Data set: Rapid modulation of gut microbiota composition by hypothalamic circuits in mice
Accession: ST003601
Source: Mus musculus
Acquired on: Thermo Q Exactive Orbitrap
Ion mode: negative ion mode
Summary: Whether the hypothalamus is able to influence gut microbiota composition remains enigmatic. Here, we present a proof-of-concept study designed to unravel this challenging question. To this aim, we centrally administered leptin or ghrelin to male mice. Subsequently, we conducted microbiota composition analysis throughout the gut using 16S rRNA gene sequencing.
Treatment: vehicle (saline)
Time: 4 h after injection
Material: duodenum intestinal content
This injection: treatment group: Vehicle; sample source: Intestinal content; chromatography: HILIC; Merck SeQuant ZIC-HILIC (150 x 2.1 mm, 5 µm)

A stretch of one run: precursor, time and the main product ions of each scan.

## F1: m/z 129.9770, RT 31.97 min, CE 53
52.3184 8
61.9883 100
69.5327 10
74.1645 9
80.5797 11
88.1694 10
90.4171 11
91.9890 14
96.3217 10

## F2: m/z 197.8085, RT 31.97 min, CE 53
61.9884 98
68.9959 55
91.9926 55
162.8401 100

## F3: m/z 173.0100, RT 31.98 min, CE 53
71.0864 78
87.0095 100
91.9921 73
129.8717 74
136.9615 77

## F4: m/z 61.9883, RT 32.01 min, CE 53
61.9884 100

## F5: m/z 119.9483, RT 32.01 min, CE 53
61.9883 100

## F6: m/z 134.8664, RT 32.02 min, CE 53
65.0146 28
91.9915 11
92.0262 51
99.9267 15
134.8669 100

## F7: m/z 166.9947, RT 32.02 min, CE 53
52.9998 13
63.0709 14
68.9959 100
91.9893 22
91.9939 22
102.9727 19

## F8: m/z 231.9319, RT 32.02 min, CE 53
61.9885 100
63.0640 9
70.9421 8
88.1103 9
91.9917 11
99.9269 21
123.1294 13

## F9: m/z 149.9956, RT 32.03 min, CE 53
62.1112 79
67.5042 79
91.9898 100
94.3098 85
115.5514 68
129.5185 69
147.4503 81

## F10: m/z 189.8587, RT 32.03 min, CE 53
61.9883 100
91.9922 16
143.8669 27
161.8780 31

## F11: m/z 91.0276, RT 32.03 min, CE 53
68.0446 82
75.0595 74
82.3707 100
87.2280 79

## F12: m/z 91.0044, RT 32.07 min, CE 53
56.2648 80
56.5110 86
61.8090 80
68.2134 100

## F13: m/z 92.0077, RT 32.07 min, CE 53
55.8259 87
59.9300 100
63.8372 94
85.3866 98

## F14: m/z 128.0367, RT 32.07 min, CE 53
54.3054 8
70.9903 9
79.7364 11
83.8524 9
128.0369 100

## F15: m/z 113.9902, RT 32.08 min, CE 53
51.0564 43
68.9960 100
69.9994 73
105.0596 38

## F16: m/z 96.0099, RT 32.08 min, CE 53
50.0035 55
68.0143 100
91.9912 27
96.0101 44

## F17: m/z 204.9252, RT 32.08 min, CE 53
61.9884 100
77.0912 11
78.8274 12
84.1810 12
85.9394 11
103.2943 11
155.5611 15
175.7555 12

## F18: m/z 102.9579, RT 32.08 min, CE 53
50.9270 34
54.0303 41
61.9884 100
88.9148 38
91.9905 35

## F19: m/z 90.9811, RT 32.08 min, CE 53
60.0887 92
72.9935 91
76.3502 89
78.1380 81
80.8153 100
81.8487 88
82.2703 92

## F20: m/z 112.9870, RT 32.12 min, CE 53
68.9959 100

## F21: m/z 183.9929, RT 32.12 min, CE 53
68.9958 100
69.9992 53
91.9909 7
112.9871 13
113.9905 22

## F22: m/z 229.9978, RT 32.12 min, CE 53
68.9958 100
69.9992 34
112.9874 13
113.9908 12
183.9941 6

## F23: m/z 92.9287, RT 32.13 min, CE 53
64.0068 32
65.0146 100
65.9986 30
92.9287 77

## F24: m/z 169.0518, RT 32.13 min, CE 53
55.0188 35
83.0144 100
85.0303 48
91.9907 49
169.0523 71

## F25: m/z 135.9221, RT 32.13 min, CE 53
61.9883 100
91.9930 12
116.1377 7

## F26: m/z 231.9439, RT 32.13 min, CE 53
53.0071 5
61.9884 100
99.9270 11
229.0641 7

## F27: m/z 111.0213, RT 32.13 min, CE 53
50.0292 35
50.8592 36
51.1551 34
59.8089 43
73.8373 41
78.9595 100
82.8596 40
111.0216 45

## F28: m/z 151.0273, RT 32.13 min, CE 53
68.0772 60
91.9902 100
92.9294 99
108.0216 78

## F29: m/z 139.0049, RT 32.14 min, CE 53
55.0188 82
59.0140 50
65.9397 54
66.0266 52
91.9905 100

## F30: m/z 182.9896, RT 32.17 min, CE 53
68.9958 100
112.9871 27
